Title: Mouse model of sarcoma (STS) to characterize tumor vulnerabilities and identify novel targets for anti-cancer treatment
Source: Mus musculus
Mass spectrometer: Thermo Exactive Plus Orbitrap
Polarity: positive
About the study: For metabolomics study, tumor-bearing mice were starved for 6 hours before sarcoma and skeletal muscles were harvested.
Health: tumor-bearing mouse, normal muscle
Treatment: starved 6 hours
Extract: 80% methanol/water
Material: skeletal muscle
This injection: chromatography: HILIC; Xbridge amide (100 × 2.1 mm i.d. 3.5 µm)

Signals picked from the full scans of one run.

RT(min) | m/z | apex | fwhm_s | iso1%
1.42 | 375.215 | 1.7e5 | 26 | -
1.42 | 273.168 | 5.1e4 | 21 | -
1.44 | 363.273 | 2.3e4 | 15 | -
1.44 | 391.304 | 2.1e4 | 18 | -
1.44 | 111.067 | 2.0e4 | 18 | -
1.47 | 491.293 | 1.7e5 | 7 | 28
1.47 | 788.617 | 1.0e5 | 29 | 50
1.47 | 243.102 | 7.5e4 | 10 | 16
1.47 | 813.685 | 6.2e4 | 22 | 56
1.47 | 215.126 | 4.5e4 | 21 | -
1.47 | 536.351 | 4.1e4 | 6 | -
1.47 | 357.148 | 2.7e4 | 11 | -
1.47 | 323.059 | 2.3e4 | 10 | -
1.47 | 437.303 | 2.3e4 | 17 | -
1.47 | 786.602 | 2.2e4 | 18 | -
1.49 | 317.152 | 7.9e4 | 8 | 16
1.49 | 516.210 | 4.0e4 | 10 | 29
1.49 | 371.163 | 2.9e4 | 10 | -
1.49 | 349.181 | 2.8e4 | 10 | -
1.51 | 344.226 | 3.6e5 | 7 | 19
1.51 | 330.210 | 2.7e5 | 7 | 17
1.51 | 358.242 | 1.8e5 | 7 | -
1.51 | 316.195 | 7.5e4 | 7 | 15
1.51 | 520.356 | 6.2e4 | 7 | 31
1.51 | 655.317 | 3.7e4 | 7 | -
1.51 | 503.329 | 3.4e4 | 7 | -
1.51 | 399.212 | 2.2e4 | 7 | -
1.54 | 134.060 | 4.9e5 | 10 | 8
1.54 | 215.979 | 1.8e5 | 8 | 8
1.54 | 585.271 | 1.1e5 | 7 | 37
1.54 | 436.252 | 4.7e4 | 6 | -
1.54 | 355.227 | 4.6e4 | 8 | 25
1.54 | 299.140 | 3.4e4 | 7 | -
1.54 | 663.455 | 2.5e4 | 14 | 45
1.54 | 174.149 | 2.2e4 | 8 | -
1.56 | 860.544 | 3.1e5 | 10 | 55
1.56 | 392.283 | 1.4e5 | 6 | -
1.56 | 359.259 | 1.1e5 | 10 | 28
1.56 | 867.518 | 1.0e5 | 8 | 52
1.56 | 390.268 | 7.9e4 | 6 | -
1.56 | 388.252 | 7.5e4 | 6 | 20
1.56 | 864.575 | 6.9e4 | 12 | 50
1.56 | 843.517 | 6.5e4 | 12 | 52
1.56 | 364.252 | 6.4e4 | 7 | -
1.56 | 849.507 | 5.6e4 | 8 | 50
1.56 | 858.529 | 5.3e4 | 7 | 46
1.56 | 810.529 | 4.2e4 | 10 | 50
1.56 | 834.530 | 4.2e4 | 10 | 57
1.56 | 841.500 | 3.1e4 | 11 | 55
1.56 | 825.508 | 3.0e4 | 8 | 49
1.56 | 584.264 | 2.3e4 | 8 | -
1.56 | 817.501 | 2.3e4 | 8 | 42
1.58 | 801.508 | 5.1e4 | 10 | 54
1.58 | 185.115 | 4.8e4 | 22 | -
1.58 | 156.042 | 3.1e4 | 19 | -
1.58 | 157.084 | 3.0e4 | 19 | -
1.58 | 186.996 | 2.5e4 | 19 | -
1.58 | 115.054 | 2.1e4 | 10 | -
1.61 | 251.047 | 2.8e4 | 10 | -
1.61 | 129.070 | 2.1e4 | 11 | -
1.63 | 836.544 | 4.3e5 | 10 | 50
1.63 | 387.290 | 2.5e5 | 14 | -
1.63 | 812.545 | 1.7e5 | 13 | 49
1.63 | 788.544 | 1.5e5 | 14 | 48
1.63 | 862.557 | 9.8e4 | 12 | 46
1.63 | 819.518 | 9.5e4 | 12 | 50
1.63 | 771.517 | 5.3e4 | 11 | 49
1.63 | 344.262 | 5.2e4 | 8 | -
1.63 | 795.517 | 4.9e4 | 13 | 48
1.63 | 889.579 | 3.4e4 | 11 | 47
1.63 | 777.507 | 2.5e4 | 8 | 54
1.63 | 845.530 | 2.5e4 | 10 | -
1.63 | 866.587 | 2.3e4 | 10 | -
1.65 | 838.558 | 2.7e5 | 13 | 50
1.65 | 466.176 | 1.7e5 | 7 | 21
1.65 | 372.294 | 1.0e5 | 8 | -
1.65 | 336.091 | 9.3e4 | 8 | -
1.65 | 449.150 | 9.0e4 | 7 | -
1.65 | 821.533 | 7.1e4 | 12 | -
1.65 | 268.999 | 3.4e4 | 19 | -
1.65 | 753.507 | 3.0e4 | 8 | 42
1.65 | 803.523 | 2.7e4 | 7 | 55
1.65 | 123.965 | 2.1e4 | 7 | -
1.68 | 346.274 | 2.7e5 | 11 | 23
1.68 | 327.233 | 1.3e5 | 8 | 25
1.68 | 451.165 | 8.8e4 | 8 | -
1.68 | 146.981 | 6.3e4 | 16 | -
1.68 | 121.966 | 4.7e4 | 8 | -
1.70 | 303.232 | 2.2e5 | 7 | -
1.70 | 329.248 | 1.0e5 | 9 | -
1.70 | 321.241 | 8.3e4 | 5 | -
1.70 | 253.253 | 6.0e4 | 5 | -
1.70 | 140.068 | 4.4e4 | 9 | -
1.70 | 347.259 | 2.7e4 | 5 | -
1.72 | 259.191 | 3.5e5 | 6 | -
1.72 | 281.248 | 2.4e5 | 7 | -
1.72 | 246.153 | 1.8e5 | 5 | -
1.72 | 271.227 | 1.6e5 | 5 | -
1.72 | 144.982 | 1.5e5 | 15 | -
1.72 | 389.306 | 1.3e5 | 10 | -
